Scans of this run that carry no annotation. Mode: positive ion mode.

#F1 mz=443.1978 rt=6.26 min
102.875 / 54; 117.090 / 63; 139.830 / 56; 142.942 / 61; 177.091 / 75; 208.111 / 52; 234.860 / 76; 242.001 / 55; 247.800 / 51; 249.074 / 58; 303.210 / 61; 319.233 / 62; 323.253 / 83; 323.897 / 75; 332.881 / 76; 335.358 / 52; 339.082 / 62; 363.254 / 62; 363.309 / 100; 363.334 / 75; 365.153 / 59; 382.373 / 56; 400.181 / 58; 401.217 / 56; 427.309 / 63; 431.739 / 52; 432.061 / 62; 441.174 / 55

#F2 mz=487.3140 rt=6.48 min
127.069 / 26; 159.014 / 17; 203.001 / 22; 220.961 / 18; 221.125 / 18; 223.124 / 18; 239.142 / 17; 261.123 / 36; 265.115 / 21; 339.346 / 22; 365.137 / 45; 367.154 / 23; 383.153 / 18; 395.173 / 20; 401.157 / 17; 406.187 / 19; 407.339 / 26; 408.368 / 23; 409.342 / 19; 425.295 / 19; 427.189 / 19; 445.229 / 34; 484.411 / 17; 485.203 / 20; 485.284 / 80; 485.345 / 31; 485.788 / 52; 487.316 / 100

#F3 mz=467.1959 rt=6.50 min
109.107 / 62; 133.994 / 79; 175.145 / 65; 185.093 / 61; 189.095 / 68; 198.969 / 61; 209.074 / 58; 209.976 / 56; 227.203 / 77; 262.273 / 85; 269.176 / 55; 285.333 / 58; 303.193 / 56; 341.207 / 67; 345.285 / 58; 357.683 / 62; 372.160 / 61; 401.175 / 56; 406.195 / 55; 407.147 / 61; 421.748 / 61; 439.301 / 67; 444.183 / 71; 447.305 / 68; 463.172 / 74; 464.317 / 91; 465.302 / 100; 465.398 / 55

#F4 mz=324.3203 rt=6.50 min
97.063 / 69; 160.978 / 83; 213.058 / 39; 217.186 / 18; 231.080 / 63; 234.957 / 41; 235.213 / 63; 252.778 / 7; 264.278 / 62; 265.246 / 63; 279.204 / 51; 282.268 / 56; 284.238 / 48; 285.278 / 90; 309.126 / 55; 322.244 / 100

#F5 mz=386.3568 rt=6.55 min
133.089 / 23; 159.141 / 26; 169.085 / 27; 227.024 / 19; 231.163 / 24; 240.126 / 19; 259.150 / 21; 265.257 / 23; 267.277 / 28; 293.241 / 21; 297.091 / 28; 297.282 / 100; 298.275 / 21; 311.321 / 23; 319.184 / 28; 324.138 / 31; 324.334 / 47; 325.240 / 27; 326.238 / 23; 333.274 / 19; 339.952 / 19; 349.113 / 22; 354.755 / 23; 357.730 / 27; 366.295 / 24; 384.197 / 30; 384.228 / 35; 384.341 / 23

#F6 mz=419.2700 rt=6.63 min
105.075 / 13; 122.098 / 11; 132.098 / 13; 170.122 / 13; 180.108 / 15; 181.963 / 12; 191.112 / 14; 219.126 / 11; 254.182 / 12; 265.178 / 12; 283.273 / 23; 285.195 / 11; 311.285 / 21; 317.255 / 14; 327.251 / 13; 335.078 / 12; 335.143 / 11; 339.218 / 11; 369.264 / 14; 371.769 / 12; 373.252 / 10; 375.169 / 12; 376.125 / 11; 416.372 / 54; 417.053 / 12; 417.212 / 19; 417.308 / 16; 417.378 / 100

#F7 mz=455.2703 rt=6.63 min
113.097 / 37; 144.074 / 44; 173.891 / 36; 191.189 / 32; 199.135 / 50; 205.147 / 33; 242.100 / 37; 273.198 / 37; 287.138 / 33; 293.220 / 33; 315.185 / 41; 335.183 / 41; 385.172 / 37; 397.181 / 39; 397.721 / 33; 413.187 / 33; 421.367 / 31; 424.959 / 33; 425.279 / 45; 426.149 / 39; 427.255 / 35; 432.181 / 49; 441.310 / 32; 452.384 / 38; 452.777 / 46; 453.228 / 67; 453.295 / 100; 453.376 / 36

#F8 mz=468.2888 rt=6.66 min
93.066 / 33; 153.083 / 35; 173.084 / 46; 174.085 / 35; 211.096 / 49; 259.258 / 38; 267.159 / 33; 291.213 / 38; 295.248 / 41; 335.935 / 39; 341.204 / 50; 371.247 / 37; 379.204 / 35; 380.325 / 33; 381.160 / 41; 383.296 / 37; 385.187 / 37; 419.214 / 35; 435.288 / 100; 435.786 / 33; 451.317 / 33; 457.307 / 48; 457.812 / 43; 465.311 / 89; 465.388 / 66; 465.833 / 75; 466.311 / 37; 466.348 / 46

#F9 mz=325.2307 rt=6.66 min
121.158 / 55; 152.980 / 62; 157.103 / 84; 160.116 / 98; 161.095 / 91; 163.152 / 75; 165.981 / 49; 184.204 / 69; 186.219 / 91; 213.117 / 100; 214.175 / 27; 252.190 / 11; 259.185 / 69; 267.009 / 45; 267.195 / 82; 285.189 / 69; 285.262 / 76; 286.130 / 82; 286.268 / 64; 311.282 / 62; 323.164 / 82; 323.207 / 65; 323.246 / 58

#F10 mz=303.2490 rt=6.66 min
111.115 / 94; 127.148 / 62; 192.863 / 100; 192.965 / 16; 193.201 / 84; 229.115 / 72; 230.038 / 52; 256.096 / 82; 276.070 / 80; 285.229 / 66; 285.784 / 30; 293.172 / 84; 301.048 / 70; 301.166 / 88

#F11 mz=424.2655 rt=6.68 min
118.080 / 48; 133.081 / 37; 134.098 / 50; 140.153 / 44; 210.123 / 45; 221.137 / 36; 223.240 / 36; 231.014 / 41; 271.165 / 37; 297.347 / 47; 322.327 / 46; 324.326 / 83; 329.216 / 44; 329.687 / 64; 340.205 / 45; 344.195 / 53; 374.198 / 37; 381.168 / 37; 383.241 / 38; 385.180 / 100; 386.172 / 42; 386.184 / 37; 405.306 / 40; 407.255 / 38; 413.282 / 89; 421.287 / 49; 421.761 / 65; 422.353 / 40

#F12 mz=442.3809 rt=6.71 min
126.082 / 13; 133.104 / 6; 161.077 / 7; 185.093 / 7; 186.099 / 9; 215.073 / 9; 248.314 / 6; 254.137 / 6; 308.287 / 6; 309.269 / 13; 312.182 / 7; 315.177 / 7; 316.179 / 11; 340.704 / 8; 372.783 / 8; 373.194 / 6; 382.342 / 7; 396.301 / 7; 398.348 / 7; 400.142 / 8; 417.496 / 6; 422.227 / 7; 425.332 / 6; 426.342 / 7; 427.210 / 9; 430.032 / 6; 439.777 / 9; 442.386 / 100

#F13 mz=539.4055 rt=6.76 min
133.087 / 97; 170.197 / 46; 177.111 / 87; 205.150 / 42; 213.219 / 75; 221.139 / 60; 222.142 / 34; 238.134 / 39; 238.891 / 34; 244.799 / 35; 255.221 / 34; 257.251 / 100; 258.269 / 35; 265.170 / 60; 301.271 / 48; 302.272 / 32; 309.185 / 51; 327.210 / 34; 335.209 / 35; 355.076 / 35; 371.225 / 60; 372.220 / 34; 385.169 / 48; 451.379 / 43; 495.353 / 33; 495.399 / 55; 498.493 / 34; 537.350 / 35

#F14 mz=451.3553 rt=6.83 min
105.852 / 72; 127.103 / 78; 132.098 / 72; 133.061 / 67; 155.099 / 84; 177.121 / 91; 213.227 / 72; 214.243 / 100; 239.152 / 83; 251.073 / 74; 258.247 / 62; 265.068 / 60; 281.243 / 88; 283.174 / 57; 301.273 / 72; 315.037 / 95; 330.192 / 84; 334.190 / 95; 336.227 / 76; 364.309 / 64; 377.234 / 71; 380.197 / 81; 388.272 / 95; 413.265 / 69; 422.354 / 67; 425.333 / 84; 437.311 / 69; 449.294 / 59

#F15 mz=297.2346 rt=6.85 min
111.115 / 70; 133.102 / 66; 137.134 / 100; 143.113 / 95; 147.008 / 62; 150.897 / 59; 156.179 / 34; 171.980 / 55; 179.950 / 62; 186.048 / 73; 220.102 / 73; 223.211 / 61; 233.219 / 72; 239.229 / 67; 243.757 / 22; 245.210 / 39; 253.168 / 62; 253.250 / 66; 257.256 / 83; 281.256 / 25; 283.152 / 14; 295.166 / 50

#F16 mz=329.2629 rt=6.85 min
105.016 / 41; 105.934 / 50; 111.108 / 49; 111.123 / 65; 121.102 / 79; 131.002 / 31; 137.137 / 51; 149.130 / 37; 153.125 / 26; 207.177 / 44; 219.208 / 100; 223.062 / 16; 231.193 / 14; 237.220 / 91; 238.223 / 42; 239.072 / 32; 243.080 / 30; 255.157 / 49; 255.237 / 35; 285.996 / 33; 304.320 / 21; 309.190 / 36; 311.264 / 51; 312.261 / 63; 327.223 / 46; 327.302 / 37

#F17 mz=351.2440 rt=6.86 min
143.967 / 51; 191.098 / 20; 218.173 / 84; 227.132 / 57; 273.119 / 97; 273.142 / 26; 276.842 / 9; 291.213 / 43; 294.250 / 44; 309.213 / 100; 310.195 / 43; 312.851 / 20; 322.038 / 71; 325.185 / 53; 326.043 / 70; 331.307 / 51; 349.194 / 94; 349.292 / 51

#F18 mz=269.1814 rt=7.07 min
91.053 / 78; 105.075 / 84; 108.100 / 78; 127.145 / 85; 158.957 / 76; 170.080 / 76; 175.016 / 89; 191.197 / 75; 193.070 / 64; 204.120 / 96; 215.114 / 67; 229.158 / 100; 229.209 / 67; 230.222 / 40; 233.082 / 40; 253.107 / 82; 253.158 / 56; 267.153 / 87

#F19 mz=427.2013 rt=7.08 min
142.942 / 36; 183.144 / 58; 227.137 / 44; 246.271 / 34; 255.220 / 55; 271.218 / 32; 309.280 / 42; 310.310 / 33; 311.296 / 100; 311.319 / 71; 311.809 / 35; 315.376 / 35; 325.245 / 40; 328.372 / 54; 331.176 / 38; 337.051 / 34; 341.796 / 33; 347.244 / 42; 357.236 / 46; 363.674 / 49; 369.883 / 42; 381.319 / 64; 398.201 / 45; 398.374 / 33; 408.336 / 33; 425.217 / 48; 425.288 / 44; 425.377 / 39

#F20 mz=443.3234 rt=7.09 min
109.112 / 46; 135.093 / 36; 145.098 / 41; 183.039 / 30; 189.229 / 57; 195.089 / 37; 241.055 / 38; 267.094 / 40; 291.318 / 32; 294.974 / 50; 303.293 / 33; 311.292 / 100; 312.301 / 65; 313.322 / 50; 326.316 / 39; 336.766 / 51; 357.209 / 37; 361.650 / 52; 381.346 / 30; 383.210 / 38; 386.255 / 32; 386.924 / 35; 388.229 / 33; 409.773 / 38; 425.328 / 57; 440.446 / 57; 441.265 / 31; 441.304 / 38

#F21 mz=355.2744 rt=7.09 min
106.028 / 8; 160.139 / 4; 173.078 / 7; 209.042 / 4; 210.926 / 5; 211.197 / 5; 227.930 / 4; 237.146 / 5; 262.992 / 8; 265.243 / 4; 280.083 / 7; 281.056 / 5; 291.770 / 5; 295.165 / 15; 297.921 / 5; 313.287 / 17; 331.305 / 12; 331.908 / 5; 333.284 / 6; 335.307 / 6; 339.335 / 4; 340.337 / 5; 348.228 / 4; 352.359 / 4; 353.265 / 7; 353.301 / 14; 353.382 / 5; 355.278 / 100

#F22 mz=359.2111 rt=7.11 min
101.066 / 63; 106.083 / 16; 119.084 / 100; 169.095 / 63; 173.036 / 14; 177.144 / 49; 202.822 / 70; 224.169 / 68; 225.739 / 75; 230.074 / 10; 231.081 / 48; 250.077 / 46; 268.159 / 59; 268.295 / 63; 279.254 / 49; 294.001 / 52; 301.148 / 29; 301.221 / 48; 302.258 / 48; 308.207 / 70; 339.332 / 54; 340.351 / 54; 340.862 / 41; 356.274 / 54; 357.291 / 48; 357.322 / 71; 357.405 / 60

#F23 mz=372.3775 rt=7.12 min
125.031 / 19; 128.988 / 47; 131.961 / 29; 183.985 / 36; 235.238 / 22; 253.053 / 25; 255.252 / 35; 283.262 / 24; 289.151 / 35; 311.290 / 29; 324.363 / 21; 325.375 / 23; 327.730 / 9; 332.180 / 39; 333.160 / 37; 334.146 / 4; 352.359 / 24; 354.376 / 30; 355.361 / 21; 357.300 / 21; 365.274 / 41; 368.709 / 20; 370.178 / 33; 370.308 / 21; 370.369 / 80; 370.457 / 12; 372.379 / 100

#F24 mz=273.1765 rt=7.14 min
118.094 / 10; 121.095 / 32; 141.158 / 29; 153.128 / 12; 171.045 / 30; 210.123 / 32; 211.128 / 24; 211.218 / 25; 229.218 / 25; 230.225 / 100; 235.183 / 23; 273.178 / 48

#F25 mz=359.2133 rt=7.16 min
151.022 / 66; 197.893 / 9; 225.022 / 47; 229.221 / 51; 231.093 / 9; 245.160 / 56; 247.012 / 37; 249.225 / 7; 250.304 / 100; 268.315 / 29; 285.192 / 40; 294.144 / 64; 304.195 / 61; 320.244 / 7; 321.231 / 49; 341.256 / 70; 342.249 / 50; 343.281 / 34; 357.131 / 40; 357.244 / 19; 357.293 / 63

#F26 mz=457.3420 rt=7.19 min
135.049 / 12; 148.118 / 11; 182.001 / 10; 188.152 / 12; 189.051 / 9; 243.095 / 12; 243.167 / 12; 267.146 / 12; 277.189 / 13; 282.265 / 10; 284.195 / 10; 293.175 / 19; 343.258 / 10; 355.151 / 12; 359.217 / 13; 371.255 / 10; 376.272 / 13; 385.860 / 11; 387.249 / 9; 389.249 / 14; 439.302 / 14; 440.308 / 10; 441.340 / 16; 455.253 / 11; 455.309 / 13; 455.410 / 14; 455.467 / 11; 457.347 / 100

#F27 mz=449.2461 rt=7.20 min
91.042 / 6; 154.097 / 4; 234.125 / 4; 235.174 / 4; 273.158 / 4; 275.201 / 4; 279.996 / 5; 313.294 / 4; 331.767 / 4; 337.205 / 4; 341.233 / 6; 365.959 / 5; 369.214 / 4; 369.248 / 5; 369.298 / 100; 369.363 / 7; 370.299 / 18; 371.309 / 7; 377.315 / 4; 387.214 / 6; 387.280 / 6; 397.316 / 4; 405.069 / 3; 425.689 / 4; 431.350 / 4; 446.409 / 4; 447.267 / 3; 447.305 / 4

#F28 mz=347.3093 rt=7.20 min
135.112 / 25; 151.000 / 44; 151.093 / 100; 186.980 / 58; 240.919 / 66; 253.240 / 41; 286.942 / 81; 301.038 / 81; 333.302 / 66; 344.661 / 24; 345.084 / 93

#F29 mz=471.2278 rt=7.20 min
93.070 / 87; 135.077 / 69; 191.181 / 59; 193.123 / 65; 195.117 / 68; 217.967 / 75; 237.119 / 72; 244.158 / 57; 249.184 / 71; 253.199 / 72; 255.180 / 63; 259.184 / 68; 273.142 / 59; 280.749 / 62; 303.234 / 56; 355.230 / 60; 357.097 / 65; 367.270 / 96; 392.333 / 56; 413.253 / 94; 434.323 / 72; 439.327 / 72; 442.733 / 100; 453.370 / 68; 468.405 / 73; 468.438 / 84; 469.387 / 59; 469.558 / 66

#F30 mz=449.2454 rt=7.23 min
109.101 / 35; 186.972 / 21; 193.079 / 18; 224.774 / 32; 227.057 / 20; 247.096 / 30; 286.161 / 25; 289.209 / 23; 310.163 / 24; 311.251 / 18; 311.665 / 25; 349.243 / 19; 364.123 / 24; 369.294 / 100; 370.305 / 42; 371.278 / 25; 371.311 / 34; 382.175 / 32; 402.910 / 25; 404.273 / 25; 410.963 / 28; 446.304 / 17; 446.418 / 21; 447.130 / 28; 447.191 / 20; 447.275 / 27; 447.318 / 28; 447.352 / 25

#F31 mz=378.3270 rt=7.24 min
133.086 / 70; 163.168 / 75; 168.101 / 82; 177.107 / 57; 195.120 / 70; 208.856 / 58; 230.077 / 78; 241.141 / 55; 255.860 / 67; 269.863 / 63; 271.255 / 85; 305.902 / 57; 308.969 / 62; 311.139 / 80; 311.199 / 55; 311.244 / 53; 319.158 / 100; 328.939 / 83; 331.211 / 70; 331.267 / 68; 333.197 / 67; 335.162 / 67; 342.293 / 75; 345.105 / 87; 349.399 / 73; 361.291 / 70; 370.768 / 87; 370.895 / 65

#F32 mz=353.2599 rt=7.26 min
75.098 / 20; 97.063 / 13; 100.073 / 17; 109.097 / 11; 128.105 / 11; 129.074 / 15; 161.135 / 12; 165.167 / 15; 179.179 / 13; 195.172 / 11; 199.208 / 11; 205.193 / 19; 218.178 / 15; 245.232 / 13; 257.161 / 15; 263.273 / 14; 267.166 / 11; 268.270 / 12; 295.285 / 11; 303.300 / 12; 312.305 / 11; 321.318 / 20; 331.184 / 12; 331.309 / 11; 338.340 / 100; 339.339 / 16; 351.218 / 17; 351.276 / 11

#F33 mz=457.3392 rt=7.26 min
119.084 / 75; 130.055 / 61; 135.001 / 70; 211.099 / 89; 213.082 / 61; 235.901 / 70; 241.111 / 79; 265.243 / 66; 277.706 / 100; 305.293 / 64; 310.286 / 75; 311.181 / 79; 338.339 / 57; 339.229 / 73; 345.989 / 71; 371.152 / 88; 391.286 / 84; 415.231 / 80; 420.205 / 71; 435.809 / 89; 439.323 / 84; 439.358 / 84; 446.296 / 77; 454.358 / 80; 455.198 / 79; 455.314 / 70; 455.323 / 80; 455.411 / 64

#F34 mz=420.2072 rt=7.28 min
123.116 / 77; 188.117 / 72; 222.165 / 40; 227.132 / 70; 233.182 / 65; 246.962 / 83; 254.144 / 75; 264.075 / 70; 283.249 / 75; 321.238 / 57; 336.004 / 42; 339.237 / 33; 352.890 / 50; 353.245 / 62; 353.294 / 68; 356.007 / 45; 364.123 / 72; 368.721 / 58; 374.306 / 60; 377.215 / 55; 378.209 / 100; 378.325 / 55; 381.218 / 55; 383.331 / 60; 401.337 / 60; 418.156 / 52; 418.286 / 73; 418.314 / 47

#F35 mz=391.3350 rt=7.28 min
89.061 / 43; 94.106 / 35; 111.955 / 69; 116.924 / 67; 133.084 / 72; 138.042 / 89; 149.023 / 85; 160.139 / 76; 195.120 / 100; 197.219 / 74; 211.148 / 76; 211.250 / 94; 256.268 / 31; 257.256 / 59; 279.144 / 43; 313.224 / 94; 326.719 / 31; 334.994 / 61; 349.076 / 65; 353.310 / 76; 354.286 / 80; 363.379 / 17; 367.179 / 54; 377.319 / 65; 389.179 / 96; 389.253 / 67; 389.355 / 41

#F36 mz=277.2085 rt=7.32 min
151.039 / 67; 185.129 / 19; 216.963 / 100; 221.898 / 67; 247.130 / 87; 257.007 / 80; 275.073 / 81; 275.112 / 44; 275.185 / 30

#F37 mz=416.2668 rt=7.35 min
129.117 / 12; 207.053 / 16; 211.247 / 15; 233.070 / 12; 278.058 / 15; 281.253 / 14; 285.243 / 14; 291.260 / 16; 293.177 / 13; 311.290 / 16; 312.193 / 14; 312.288 / 14; 313.206 / 15; 318.190 / 13; 325.321 / 14; 331.104 / 13; 354.267 / 14; 371.259 / 18; 383.323 / 13; 406.300 / 13; 409.174 / 16; 409.786 / 13; 413.268 / 13; 413.321 / 67; 413.757 / 15; 414.092 / 14; 414.331 / 59; 416.272 / 100

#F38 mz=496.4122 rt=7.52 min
141.073 / 46; 177.110 / 40; 198.232 / 41; 230.111 / 51; 232.144 / 35; 261.127 / 35; 283.175 / 37; 283.303 / 36; 289.161 / 45; 301.273 / 37; 313.174 / 38; 313.280 / 43; 316.232 / 39; 329.303 / 37; 337.165 / 38; 348.269 / 36; 349.217 / 36; 349.258 / 45; 357.285 / 54; 398.766 / 35; 420.768 / 53; 427.247 / 35; 435.365 / 86; 459.309 / 41; 479.391 / 100; 480.388 / 83; 480.438 / 36; 489.937 / 36

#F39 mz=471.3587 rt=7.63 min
154.055 / 6; 159.120 / 6; 221.158 / 5; 244.728 / 7; 259.118 / 5; 260.166 / 5; 313.284 / 5; 317.185 / 6; 335.213 / 6; 359.033 / 5; 365.153 / 6; 371.248 / 6; 383.690 / 8; 387.191 / 5; 413.266 / 5; 413.395 / 6; 414.266 / 5; 417.261 / 5; 434.303 / 7; 435.357 / 5; 437.273 / 6; 439.394 / 5; 452.451 / 7; 468.287 / 6; 468.483 / 7; 469.356 / 7; 469.741 / 5; 471.365 / 100

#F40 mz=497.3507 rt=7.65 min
111.110 / 28; 137.088 / 25; 151.076 / 33; 195.103 / 32; 201.097 / 25; 229.209 / 26; 241.197 / 28; 245.039 / 32; 258.189 / 35; 287.199 / 34; 288.681 / 32; 335.767 / 26; 341.193 / 33; 369.187 / 26; 374.449 / 27; 377.173 / 29; 381.277 / 71; 398.265 / 33; 399.219 / 31; 425.288 / 29; 438.297 / 30; 439.318 / 100; 451.191 / 31; 475.400 / 29; 478.364 / 27; 479.379 / 29; 495.321 / 47; 495.346 / 53

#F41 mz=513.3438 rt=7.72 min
100.999 / 55; 135.008 / 48; 154.097 / 44; 162.924 / 40; 173.097 / 49; 240.080 / 49; 245.111 / 58; 265.104 / 43; 265.143 / 38; 304.206 / 44; 313.277 / 46; 326.248 / 53; 334.150 / 51; 354.248 / 100; 356.267 / 43; 372.261 / 41; 374.229 / 53; 397.253 / 44; 397.285 / 51; 439.261 / 38; 447.824 / 41; 455.279 / 40; 497.353 / 38; 510.336 / 97; 510.820 / 48; 511.279 / 57; 511.341 / 97; 511.419 / 64

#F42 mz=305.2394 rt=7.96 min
188.964 / 84; 218.224 / 11; 259.130 / 78; 299.882 / 89; 303.117 / 100

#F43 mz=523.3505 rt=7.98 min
89.959 / 21; 128.110 / 21; 159.083 / 22; 203.140 / 20; 233.161 / 21; 243.089 / 16; 243.925 / 21; 257.242 / 20; 270.314 / 20; 271.287 / 17; 325.375 / 15; 353.264 / 16; 383.659 / 16; 386.439 / 18; 433.204 / 21; 449.978 / 21; 459.996 / 19; 474.229 / 22; 479.806 / 21; 480.373 / 22; 483.361 / 20; 495.583 / 18; 495.823 / 17; 495.898 / 18; 497.450 / 17; 519.856 / 22; 521.145 / 16; 521.341 / 100

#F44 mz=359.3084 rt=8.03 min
93.074 / 20; 95.081 / 24; 109.095 / 45; 123.123 / 24; 137.144 / 23; 151.156 / 27; 165.162 / 22; 173.209 / 25; 175.973 / 24; 238.752 / 26; 249.256 / 19; 250.266 / 18; 264.812 / 9; 267.265 / 73; 268.271 / 26; 268.909 / 16; 269.908 / 12; 285.272 / 52; 315.235 / 26; 341.302 / 100; 341.888 / 7; 342.139 / 18; 342.312 / 35; 343.305 / 30; 357.105 / 17; 357.275 / 22; 357.345 / 22

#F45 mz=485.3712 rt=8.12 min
76.902 / 23; 125.136 / 24; 134.999 / 27; 199.172 / 21; 230.144 / 22; 249.216 / 27; 253.060 / 22; 283.786 / 28; 311.299 / 43; 319.674 / 31; 335.709 / 20; 345.194 / 21; 345.223 / 21; 347.219 / 22; 364.256 / 21; 368.824 / 28; 371.163 / 23; 372.718 / 25; 398.293 / 30; 411.948 / 32; 425.345 / 20; 443.186 / 21; 443.266 / 29; 451.326 / 28; 467.828 / 22; 482.312 / 34; 482.367 / 100; 483.370 / 52

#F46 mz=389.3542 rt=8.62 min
111.117 / 40; 116.896 / 18; 127.150 / 42; 127.930 / 20; 149.021 / 47; 150.140 / 19; 155.181 / 26; 167.034 / 34; 175.127 / 37; 197.227 / 92; 210.865 / 12; 255.268 / 59; 255.307 / 22; 256.262 / 32; 279.148 / 26; 313.309 / 100; 331.865 / 22; 349.280 / 9; 349.329 / 33; 369.348 / 27; 371.344 / 35; 387.144 / 33; 387.222 / 42; 387.265 / 38

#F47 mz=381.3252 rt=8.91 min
135.003 / 79; 211.866 / 88; 236.761 / 59; 240.104 / 40; 243.944 / 90; 293.830 / 100; 299.211 / 100; 312.070 / 90; 315.004 / 86; 366.363 / 17; 373.771 / 64; 377.753 / 57; 379.209 / 45; 379.329 / 59

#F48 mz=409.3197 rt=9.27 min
109.140 / 58; 120.042 / 49; 135.048 / 71; 185.194 / 33; 185.902 / 49; 203.067 / 33; 264.168 / 19; 271.075 / 100; 273.077 / 55; 295.988 / 48; 297.017 / 27; 298.700 / 68; 326.784 / 49; 344.044 / 48; 371.302 / 54; 384.141 / 43; 386.450 / 51; 404.023 / 39; 405.437 / 13; 406.383 / 8; 407.134 / 33; 407.332 / 50; 407.365 / 48; 407.476 / 27

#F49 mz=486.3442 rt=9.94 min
209.040 / 8; 217.084 / 7; 226.953 / 8; 242.095 / 8; 270.989 / 6; 317.079 / 6; 321.760 / 9; 332.138 / 5; 335.282 / 6; 338.988 / 8; 348.996 / 8; 352.898 / 7; 354.020 / 5; 372.910 / 14; 375.123 / 8; 383.129 / 8; 418.124 / 8; 419.247 / 6; 419.798 / 7; 429.270 / 7; 444.276 / 7; 458.892 / 9; 462.446 / 6; 469.737 / 6; 483.270 / 6; 483.366 / 7; 484.281 / 9; 486.350 / 100

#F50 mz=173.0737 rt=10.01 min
98.486 / 86; 143.080 / 48; 159.083 / 13; 173.075 / 100

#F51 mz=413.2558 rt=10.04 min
113.059 / 51; 139.148 / 93; 172.111 / 51; 175.132 / 52; 202.106 / 47; 228.228 / 53; 233.124 / 55; 263.755 / 54; 269.219 / 49; 282.038 / 45; 282.155 / 54; 301.173 / 48; 302.144 / 79; 311.198 / 45; 323.214 / 48; 351.157 / 44; 353.777 / 48; 370.366 / 51; 379.317 / 49; 396.694 / 46; 410.419 / 48; 410.460 / 78; 411.242 / 45; 411.256 / 44; 411.300 / 52; 411.335 / 100; 411.368 / 83; 411.451 / 48

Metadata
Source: Homo sapiens
Acquired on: maXis
Study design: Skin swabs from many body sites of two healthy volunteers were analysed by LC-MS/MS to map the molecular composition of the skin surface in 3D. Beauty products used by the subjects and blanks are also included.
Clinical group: healthy
Material: skin swab
Extract: ethanol-water (1:1)
Method: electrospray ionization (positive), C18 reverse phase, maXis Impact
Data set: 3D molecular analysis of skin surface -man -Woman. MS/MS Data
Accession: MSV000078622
